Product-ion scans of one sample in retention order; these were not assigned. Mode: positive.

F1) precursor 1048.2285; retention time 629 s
MZ,rel. int.
88.0480,127
117.0899,84
158.9647,86
200.9468,140
226.9500,462
389.2603,102
505.3266,82
851.5915,102
909.6055,88
1010.7085,97
1023.6973,145
1024.1838,81
1024.7007,143
1040.8884,115
1044.2125,203
1044.7318,255
1045.2628,195
1045.7371,197
1046.1445,149
1046.2389,140
1046.7036,2620
1048.2271,9999

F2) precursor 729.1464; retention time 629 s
MZ,rel. int.
226.9532,883
362.9301,220
685.4350,4204
686.4366,1603
687.4399,319
698.4852,220
698.9493,237
705.4661,1038
705.8016,2304
706.1484,9999
706.4232,685
706.4839,9994
706.8206,6474
706.8962,215
707.1481,2776
707.4969,1228
707.8265,728
708.1482,263
725.1448,271
726.4457,215
727.4700,1512
727.5670,228

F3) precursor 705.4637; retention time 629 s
MZ,rel. int.
117.0906,611
158.9631,936
226.9504,3675
273.1896,418
313.1992,540
329.1969,361
362.9210,837
389.2478,590
430.9113,1480
498.8991,790
554.3688,390
563.3756,773
679.4597,683
686.7994,440
687.1375,518
690.4597,365
705.4724,9999

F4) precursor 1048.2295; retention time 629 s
MZ,rel. int.
81.0332,65
158.9655,56
226.9507,341
362.9266,104
621.4191,73
706.8143,78
886.5804,65
912.6407,64
1018.6865,106
1024.1934,150
1027.7111,59
1043.9502,59
1044.2313,212
1045.1497,59
1045.2377,256
1045.7010,105
1045.7594,400
1046.2415,268
1046.3218,57
1046.5583,69
1046.7051,2254
1048.2291,9999

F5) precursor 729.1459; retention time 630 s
MZ,rel. int.
226.9521,330
430.9162,330
685.4366,2627
686.4368,1715
687.4504,351
705.4661,1744
705.7986,1244
706.1503,9125
706.4836,9999
706.8176,5092
707.1519,3003
707.4854,736
707.8265,473
710.8247,216
725.4969,374
726.1663,543
727.4710,885

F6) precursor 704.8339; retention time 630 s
MZ,rel. int.
117.0890,1120
158.9614,1987
226.9503,9999
267.1772,1073
271.1511,938
325.2178,1224
362.9267,3403
365.1384,1446
380.2549,1041
389.2431,1360
409.2726,1001
429.2845,1288
430.9127,3545
496.3302,851
545.3612,1160
554.3727,930
561.3629,1200
563.3741,1256
621.4150,1185
679.4570,954
704.8274,1717

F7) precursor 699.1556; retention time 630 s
MZ,rel. int.
101.0964,1333
117.0929,2047
158.9637,5478
215.1433,1786
226.9502,9999
247.8293,1717
267.1757,1621
306.2068,1922
362.9231,2335
380.2443,2032
389.2513,1428
409.2685,1758
409.7678,1498
430.9047,3310
438.2873,1593
447.2864,1538
554.3734,1388
679.4551,2252
696.1297,3874
696.4701,5439
696.8098,3488
697.1389,2102

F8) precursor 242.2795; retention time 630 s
MZ,rel. int.
90.9756,248
102.0913,339
107.9527,457
122.1044,352
174.0126,287
175.9496,326
179.9767,313
199.2241,300
240.1285,209
242.2828,9999

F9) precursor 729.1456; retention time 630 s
MZ,rel. int.
226.9514,316
685.4341,2744
686.4387,1369
687.4489,559
705.4655,813
705.8117,949
706.1499,9999
706.4848,9877
706.7354,303
706.8172,7494
707.1562,3510
707.4929,1267
707.8229,497
725.1575,256
725.4890,460
726.1702,348
727.4702,1244

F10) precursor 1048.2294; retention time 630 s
MZ,rel. int.
158.9642,125
226.9497,344
227.9554,54
331.2083,55
389.2513,58
411.4140,60
505.3293,94
737.5066,81
853.6009,54
969.6697,59
1021.8616,65
1024.1910,83
1044.2476,89
1044.7218,94
1045.2612,94
1045.6693,59
1045.7417,124
1046.2363,145
1046.4799,65
1046.5857,114
1046.7051,1551
1048.2283,9999

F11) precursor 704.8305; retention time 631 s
MZ,rel. int.
139.0750,1359
158.9624,4445
186.1202,1633
226.9499,9999
267.1733,1597
302.2074,1359
331.2068,1799
362.9241,2121
365.1372,1752
389.2524,1716
409.2668,2146
430.9141,4624
438.2957,1597
447.3011,2193
467.8061,1442
505.3343,1597
677.4470,1561
679.4577,1549
704.8277,3933

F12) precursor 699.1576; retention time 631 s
MZ,rel. int.
90.9759,1930
99.0788,2120
117.0915,2983
158.9634,4065
226.9495,9999
244.1609,1651
248.1619,1798
267.1739,3115
305.8696,2076
362.9221,1622
380.2473,3552
409.2645,3142
430.9109,6591
438.2920,3376
438.7863,2003
447.2909,2207
467.3076,2646
496.3264,3376
505.3306,2295
696.1328,2149
696.4698,7470
696.8000,2207

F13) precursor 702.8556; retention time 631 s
MZ,rel. int.
81.0306,2276
117.0889,1715
158.9639,1846
226.9503,9999
325.2163,1805
331.2187,1734
362.9263,1936
380.2453,1404
389.2512,2086
409.2643,1474
430.9122,5395
445.2750,1334
447.2917,2257
448.2947,1324
467.3146,1324
496.8288,1815
505.3366,2136
525.3514,1955
554.3737,1334
603.4041,1665
679.4568,2376
699.4605,1836

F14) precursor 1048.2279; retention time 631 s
MZ,rel. int.
226.9520,160
389.2583,52
505.3339,79
706.8143,57
1018.1852,59
1023.6913,101
1024.6886,61
1044.2336,67
1044.7073,83
1044.7549,54
1045.2523,303
1045.7505,225
1046.2522,236
1046.4434,75
1046.7047,992
1048.2297,9999

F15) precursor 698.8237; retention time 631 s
MZ,rel. int.
99.0812,2881
117.0899,4311
157.1208,2915
158.9621,3059
226.9488,9999
244.1706,2915
247.8334,3596
248.1637,2379
286.8627,2539
305.8742,3435
306.2069,2844
362.9317,3703
389.2480,2344
409.2616,2754
430.9097,5634
438.2882,3452
447.2905,2666
467.8035,2773
525.3518,3596
696.1295,3398
696.4687,3684
696.8043,3720

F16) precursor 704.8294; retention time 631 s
MZ,rel. int.
99.0788,2010
158.9623,4480
226.9511,9999
267.1780,2457
271.1498,1958
362.9229,3496
389.2496,2405
430.9143,6923
438.2887,1905
447.2948,3232
467.3062,2076
496.3337,2602
503.3221,1708
554.3732,2076
561.3560,2037
621.4249,2878
679.4507,4008
704.8383,4677

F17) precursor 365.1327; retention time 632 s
MZ,rel. int.
90.9762,1546
158.9607,1402
162.9979,119
164.1411,66
183.1811,84
187.8612,76
196.1651,89
226.9110,99
226.9492,1557
227.9521,180
228.9539,190
243.0646,127
243.1025,112
298.9709,79
320.8579,79
341.9169,51
362.0643,51
363.2285,114
365.1348,9999

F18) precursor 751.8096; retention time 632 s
MZ,rel. int.
158.9657,1864
226.9478,3960
362.9135,1029
430.9264,1068
582.8665,932
706.1500,8930
706.3987,971
706.4843,9999
706.8168,7919
707.1575,2019
709.3852,1883
710.3835,1728
725.4873,1417
748.1645,1185
748.5067,1088
748.7020,1223
748.8264,2097
749.0062,1203
749.5035,9438
749.8436,6078
749.9005,1321
750.1723,4018

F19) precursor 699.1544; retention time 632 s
MZ,rel. int.
81.0313,3896
99.0802,3083
117.0895,3283
226.9498,9999
244.1653,3484
247.8282,3596
267.1755,4172
273.1907,2243
362.9251,2832
380.2440,3835
389.2503,2406
409.2704,3171
430.9105,8119
438.2875,8183
447.2907,2268
467.3104,5224
467.8046,2568
496.3329,4660
679.4561,2318
696.1400,3371
696.4656,3408
696.8036,2995

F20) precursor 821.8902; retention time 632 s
MZ,rel. int.
226.9507,2761
280.9893,603
430.9095,550
706.1417,1099
707.1332,657
780.0853,710
785.5084,751
786.0124,858
786.5776,603
799.5346,804
802.8838,9501
803.0287,898
803.2167,9193
803.5576,8056
803.8897,4382
804.2169,2373
804.5560,925
818.1979,643
819.2927,858
819.9014,563
820.2136,590
821.8879,9999

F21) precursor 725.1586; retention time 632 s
MZ,rel. int.
226.9498,397
685.4313,2219
686.4313,1174
705.4650,498
705.8049,289
706.1503,7802
706.4835,9999
706.8196,5961
707.1567,2457
707.4891,583
707.8246,240
725.1557,1017

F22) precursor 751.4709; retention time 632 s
MZ,rel. int.
158.9610,1295
226.9491,4585
362.9199,1040
503.3225,1019
705.4694,1040
706.0515,1592
706.1497,9999
706.4858,8940
706.8228,8832
707.1497,4267
707.4844,1592
709.3727,2016
725.1740,1252
725.4789,1316
725.8141,1189
747.4894,1869
748.1603,1252
748.5075,3991
748.8348,2971
749.5058,7665
749.5717,1571
749.8377,5327

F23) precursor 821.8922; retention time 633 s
MZ,rel. int.
158.9651,627
226.9516,1673
227.9503,327
336.9298,283
362.9261,567
430.9124,278
447.9083,267
515.8943,283
706.1422,851
706.4868,665
706.8131,491
785.5316,316
786.5039,322
802.8816,4819
803.2226,9999
803.5563,4907
803.8932,2295
804.2196,1243
807.9745,283
819.6467,278
820.2302,480
821.8893,6410

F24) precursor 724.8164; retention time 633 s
MZ,rel. int.
226.9505,629
685.4320,2414
686.4436,947
687.4307,260
705.8076,340
706.1490,9857
706.4855,9999
706.8180,5302
707.1534,2225
707.4810,353
724.8237,1005

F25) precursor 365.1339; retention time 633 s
MZ,rel. int.
90.9763,2585
91.9763,95
101.0719,82
105.0325,98
108.9824,82
158.9353,137
158.9632,2265
159.9673,154
161.0164,85
185.8746,72
188.1158,105
197.9698,78
203.8996,92
226.9506,1579
227.9525,92
228.9541,75
243.0550,85
294.9457,105
302.9611,75
363.1642,124
363.2460,337
365.1360,9999

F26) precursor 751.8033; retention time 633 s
MZ,rel. int.
158.9667,1049
216.9248,964
226.9510,3198
679.4401,1100
706.1485,9999
706.4881,8529
706.8214,5717
706.9355,1133
707.1484,4958
707.4855,998
709.3775,1049
711.3680,897
725.1615,1625
725.4915,1354
725.8220,964
735.4937,914
748.1658,1218
748.5024,2961
749.1582,1489
749.4986,8749
749.8436,8612
750.1765,2656

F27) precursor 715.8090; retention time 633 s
MZ,rel. int.
87.0453,1777
90.9747,2369
118.0947,1359
198.9568,1080
200.1079,1045
226.9492,9999
244.1730,1150
259.9291,1115
321.6982,1254
438.7754,1185
447.8967,2195
572.0676,1080
649.5209,1289
661.1145,1254
681.7897,1428
702.4658,1324
711.8118,2822
712.1498,1533
712.4680,1045
712.9789,1324
713.4591,1533
714.1672,1324

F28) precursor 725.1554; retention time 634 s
MZ,rel. int.
226.9482,357
685.4357,2225
686.4426,861
705.4960,216
705.7993,372
706.1484,9999
706.4144,295
706.4844,9896
706.8178,6215
707.1528,2754
707.4877,759
723.5040,236
725.1580,1671

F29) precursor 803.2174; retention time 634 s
MZ,rel. int.
158.9652,106
226.9504,756
273.1642,75
305.8725,74
306.2047,71
362.9269,142
389.2466,118
430.9168,180
498.8981,125
563.3753,78
583.3920,75
583.8755,70
679.4512,76
706.4886,119
706.8364,75
707.1681,72
778.4993,85
795.5412,90
796.5480,72
801.2131,116
801.5675,267
803.2204,9999

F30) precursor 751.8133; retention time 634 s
MZ,rel. int.
200.9516,715
226.9468,1431
235.0024,629
243.9427,644
371.2516,673
378.8984,586
430.9023,586
502.4623,715
706.1550,7480
706.4824,9999
706.8202,5136
707.1478,2761
707.4864,1516
709.3774,1960
725.1666,801
725.5032,1330
725.8253,1516
727.3928,687
748.4925,1373
749.4997,5122
749.8413,5136
750.1681,4362

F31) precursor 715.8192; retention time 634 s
MZ,rel. int.
158.9604,809
185.1172,558
226.9511,4065
334.8723,701
364.7716,665
378.8849,576
430.9231,737
447.9029,629
625.1481,935
638.5513,612
681.4714,665
691.9043,612
705.1162,612
711.8050,1367
712.1453,2409
712.4105,594
712.4753,2302
713.4547,845
713.4914,1097
713.5980,845
714.1275,629
715.8190,9999

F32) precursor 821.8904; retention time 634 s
MZ,rel. int.
158.9624,586
216.9217,563
226.9523,2413
243.9420,621
430.9165,575
685.4398,632
706.1541,1252
706.4811,1678
739.5214,598
765.8798,713
787.0557,655
798.0598,598
802.5251,540
802.8901,9184
803.2214,9999
803.5557,6816
803.8931,2379
804.2121,621
804.5525,885
818.2219,678
820.2374,851
821.8910,5873

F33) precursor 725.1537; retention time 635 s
MZ,rel. int.
226.9526,204
685.4387,1617
686.4361,855
706.1512,8666
706.4856,9999
706.8202,6005
707.1558,2157
707.4882,547
723.4805,230
725.1593,2163

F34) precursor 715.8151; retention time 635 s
MZ,rel. int.
146.9951,617
204.1385,666
226.9496,2600
243.9402,700
274.9340,600
281.1921,983
305.2080,583
311.8763,633
362.9249,1050
409.7623,600
447.8981,1883
447.9494,666
495.5078,700
660.9832,666
711.7531,867
712.1374,1317
712.1807,1166
712.4603,666
713.0211,700
713.4612,1750
714.2431,617
715.8176,9999

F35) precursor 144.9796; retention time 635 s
MZ,rel. int.
121.9653,9999
123.9635,378
131.9609,1100
144.9809,2412

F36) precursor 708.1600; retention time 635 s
MZ,rel. int.
706.1506,7890
706.4854,9999

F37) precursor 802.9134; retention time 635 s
MZ,rel. int.
90.9738,1539
158.9637,2308
159.1352,1316
226.9504,9999
287.1921,1438
362.9224,2470
389.2602,1862
409.2641,1377
430.9090,3319
438.2844,1438
468.3175,1397
498.9068,1883
566.8994,1498
706.1490,2349
706.4852,3260
721.8788,1438
737.5038,1843
783.1951,1600
795.5493,1458
799.4609,1560
800.5365,2206
801.2318,3420

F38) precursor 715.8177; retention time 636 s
MZ,rel. int.
158.9628,867
226.9472,1450
330.2271,475
362.9230,450
370.2336,383
379.9108,467
389.2457,375
466.8001,433
467.3074,358
667.8212,467
687.8795,400
700.1533,700
712.1517,808
712.4754,867
712.5910,408
712.8076,500
712.9562,450
713.4691,1008
713.6044,383
713.9767,475
714.2189,600
715.8148,9999

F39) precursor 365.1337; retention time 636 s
MZ,rel. int.
90.9761,1636
91.9807,134
132.9764,69
133.8755,75
158.9214,84
158.9630,1611
163.9995,72
195.1037,62
225.1973,65
226.9506,2093
227.0161,65
227.2084,62
227.9640,150
243.0973,100
257.1271,93
262.1783,75
294.9601,106
295.0962,65
349.1914,75
350.4109,100
363.2451,209
365.1348,9999

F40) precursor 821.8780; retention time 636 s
MZ,rel. int.
90.9770,790
129.9859,636
158.9680,441
226.9511,2399
706.1536,1785
706.4807,892
706.8124,841
763.5154,472
764.0974,605
776.8485,502
785.5435,472
786.0084,636
802.8914,5997
803.1279,595
803.2213,7280
803.5560,4779
803.7717,564
803.8851,2051
817.8927,533
819.8248,543
819.9005,533
821.8863,9999

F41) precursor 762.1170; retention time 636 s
MZ,rel. int.
90.9756,2463
101.0711,6630
158.9633,2210
226.9500,6987
421.8134,758
488.8706,1979
558.8572,779
559.5308,863
624.8348,884
706.1483,9999
706.4765,7538
706.5915,1137
706.8241,8378
707.1509,5244
707.4894,3073
728.4582,779
739.8284,1200
747.8490,884
758.5131,1810
759.1619,1348
759.4733,1200
760.1631,863

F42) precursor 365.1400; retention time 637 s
MZ,rel. int.
90.9766,1169
121.9595,68
158.9623,1501
159.9635,51
162.9942,51
193.0672,59
209.0587,57
226.9498,2497
227.9530,144
243.1059,122
298.9783,57
303.9488,55
363.1875,57
363.2385,150
365.1352,9999

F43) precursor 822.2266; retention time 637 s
MZ,rel. int.
90.9755,637
226.9503,2605
430.9026,528
430.9265,511
670.4621,435
686.4537,578
700.9368,410
706.1516,988
706.8044,419
707.1539,595
802.5585,469
802.8842,5165
803.2186,6708
803.5623,4689
803.8896,2688
804.2291,972
806.7046,486
819.2590,460
819.7986,620
819.9031,653
820.5561,871
822.2263,9999

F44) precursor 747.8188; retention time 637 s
MZ,rel. int.
200.9508,2405
226.9497,7797
294.9397,2051
362.9331,1645
430.9120,1645
437.1898,1721
706.1439,9999
706.4877,6254
706.8190,7773
707.1537,2658
707.5000,1570
709.3962,1266
720.4792,1291
724.8256,3012
725.1512,6659
725.4896,7216
725.8265,7114
726.1586,1747
726.4915,1822
744.1561,2961
744.4944,2279
745.8331,1544

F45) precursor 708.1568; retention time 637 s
MZ,rel. int.
706.1499,8319
706.4852,9999

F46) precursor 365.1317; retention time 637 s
MZ,rel. int.
90.9764,1794
129.9837,75
158.9639,1448
159.9703,108
163.0003,88
195.8965,56
226.9501,2091
227.9540,59
243.0959,61
256.7671,67
298.9695,58
326.1445,64
349.7438,53
363.2429,104
365.1357,9999

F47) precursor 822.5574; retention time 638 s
MZ,rel. int.
158.9631,1067
226.9519,2173
311.0093,635
362.9414,1016
430.9100,724
685.4415,673
706.1521,2160
706.4868,1398
707.1604,1067
775.9167,623
785.5176,927
802.2124,788
802.8926,7852
803.2218,8868
803.4877,940
803.5536,8589
803.8881,2376
819.5495,1245
820.5726,826
820.8557,623
821.0433,1563
822.5654,9999

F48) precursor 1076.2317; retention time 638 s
MZ,rel. int.
87.0434,830
158.9632,1582
200.9476,737
226.9528,8543
227.9536,814
294.9381,1198
362.9262,2612
430.9118,1321
634.8712,783
702.8665,707
706.1528,707
770.8649,922
906.8135,937
1047.2188,768
1047.7228,4761
1048.2286,7939
1048.7209,2428
1049.2352,783
1053.6797,722
1067.5728,722
1074.2430,1029
1076.2234,9999

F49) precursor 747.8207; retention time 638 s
MZ,rel. int.
90.9744,1631
158.9627,2663
200.9451,1658
226.9539,7660
505.3293,1332
706.1520,9999
706.4760,5380
706.8057,3369
706.9298,1631
707.1498,2854
709.3707,2038
724.8192,7826
725.1661,5082
725.4943,6713
725.7394,1385
725.8333,5654
726.1761,2854
744.1699,3071
744.5018,2527
744.8289,2147
745.1751,3125
746.1685,1820

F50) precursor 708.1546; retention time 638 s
MZ,rel. int.
706.1500,8539
706.4850,9999

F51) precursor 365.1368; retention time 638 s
MZ,rel. int.
90.9762,2348
105.0363,134
106.9678,75
158.9634,2051
162.9981,190
163.0775,79
193.0864,72
225.0982,62
226.9502,3044
231.0281,131
294.9419,128
296.9220,95
297.0725,89
299.1657,69
320.0350,66
363.1185,112
363.1939,190
363.2500,154
365.1350,9999

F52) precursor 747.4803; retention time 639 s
MZ,rel. int.
200.9493,1905
226.9486,3830
331.2151,904
430.9135,1454
706.0863,864
706.1561,5580
706.4883,7621
706.8239,3752
709.3784,2024
710.4780,845
724.8193,3635
725.1553,6718
725.4944,9999
725.8351,4067
726.1204,1218
726.1656,2690
726.4957,1139
727.1832,962
744.1674,1473
744.5087,1473
744.8303,1788
745.1858,982

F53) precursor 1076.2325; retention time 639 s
MZ,rel. int.
200.9519,601
226.9502,3696
243.9415,428
296.9869,417
362.9255,967
430.9174,1416
469.9198,499
498.9054,590
566.8942,499
583.2703,407
634.8859,529
770.8382,804
840.8688,366
1047.6580,377
1047.7277,3606
1048.2280,3850
1048.7264,1089
1049.7335,468
1053.2195,590
1073.2277,672
1073.7509,886
1076.2316,9999

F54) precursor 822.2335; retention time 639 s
MZ,rel. int.
158.9641,575
200.1221,533
225.1516,522
226.9510,2612
430.9098,575
515.8990,533
706.1348,804
706.4889,564
706.8138,648
707.1446,710
766.4564,543
802.7684,481
802.8865,6469
803.2231,6728
803.5560,6049
803.8910,2486
804.2282,2079
806.5538,700
806.8948,721
820.2224,554
820.5578,1535
822.2269,9999

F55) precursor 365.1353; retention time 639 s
MZ,rel. int.
90.9133,73
90.9765,1804
107.0452,100
108.9869,79
129.9842,73
145.0283,70
158.8549,115
158.9636,1407
159.1365,85
159.9644,76
161.0133,106
161.1299,79
169.9503,118
182.9612,85
226.9510,2361
228.2694,73
230.9857,112
232.0942,109
298.9687,85
363.1718,191
363.2420,163
365.1343,9999

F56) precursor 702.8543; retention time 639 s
MZ,rel. int.
81.0309,1493
101.0952,1308
158.9630,2027
186.1249,1225
226.9515,9999
233.1757,1428
247.8280,1889
313.1982,1936
325.2105,1391
362.9281,2248
389.2502,2406
409.2668,1705
430.9142,6220
438.2822,1936
447.2899,2766
467.3090,1723
525.3544,1604
563.3746,2175
621.4143,1235
679.4544,2683
699.4568,1438
699.9785,1438

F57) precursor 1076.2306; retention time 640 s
MZ,rel. int.
90.9777,618
158.9633,463
226.9511,4655
337.0976,443
362.9282,1503
365.1352,463
430.9179,1277
431.9196,494
498.8860,659
702.8720,865
770.8530,1009
838.8339,546
846.5730,535
936.7970,556
1047.7231,2936
1048.2401,2049
1048.7413,947
1049.2405,772
1052.7377,680
1053.2197,680
1053.7794,453
1076.2261,9999

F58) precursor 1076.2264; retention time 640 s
MZ,rel. int.
158.9594,342
226.9504,3103
243.9377,403
362.9228,1543
389.2450,368
430.9133,1446
488.8551,456
702.8601,456
706.4816,456
770.8566,429
795.5907,420
1028.7437,316
1039.7161,333
1047.7385,911
1047.7943,403
1048.2483,947
1048.7152,745
1048.7609,710
1049.2369,675
1053.2347,438
1073.7372,342
1076.2317,9999

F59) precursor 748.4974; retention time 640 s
MZ,rel. int.
158.9647,2258
226.9482,3513
693.3553,1023
706.1561,3454
706.4781,6196
706.8170,6718
707.4995,1197
709.3818,2046
724.8235,8222
725.1542,9999
725.2596,1062
725.4868,9711
725.8287,7084
726.1642,3745
726.5059,3437
726.8357,1351
744.4952,2027
744.8202,1158
745.8070,946
746.5116,1216
746.6053,965
748.5023,1564

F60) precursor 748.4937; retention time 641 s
MZ,rel. int.
158.9654,1658
200.9525,1276
219.1692,783
226.9503,4025
362.9266,1075
506.3413,801
706.1541,4099
706.4832,4863
706.8203,4589
707.1623,820
709.3736,874
724.8207,7958
725.1530,9726
725.4959,9999
725.8254,8031
726.1705,4809
726.4940,1529
726.8092,1276
735.5169,874
744.4829,1056
745.1732,1202
748.5012,1603

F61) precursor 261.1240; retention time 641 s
MZ,rel. int.
107.9654,7856
122.9864,6430
131.0453,4525
139.0736,7382
146.0771,4286
149.0593,6430
161.0939,8095
165.0939,9999
176.1037,6669
190.8995,6669
213.0900,6191
245.1080,4286

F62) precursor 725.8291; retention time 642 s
MZ,rel. int.
87.0432,192
226.9532,267
447.2859,117
685.4371,952
686.4413,395
687.4417,164
705.4673,110
705.8080,170
706.1496,3127
706.4869,2915
706.8205,1957
707.1572,737
707.4881,254
709.8130,189
710.1397,161
722.4861,136
723.1682,213
723.5046,285
723.8438,148
724.1808,204
725.8314,9999

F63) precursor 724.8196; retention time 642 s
MZ,rel. int.
90.9768,173
226.9499,266
619.4030,186
685.4327,2734
686.4409,996
706.1519,3142
706.4846,2975
706.8156,1897
707.1647,481
707.4886,202
721.5070,321
722.7958,178
723.1535,303
724.8194,9999

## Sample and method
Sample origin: Homo sapiens
MS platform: maXis
Sample: material: feces
Project: Danone fermentation study
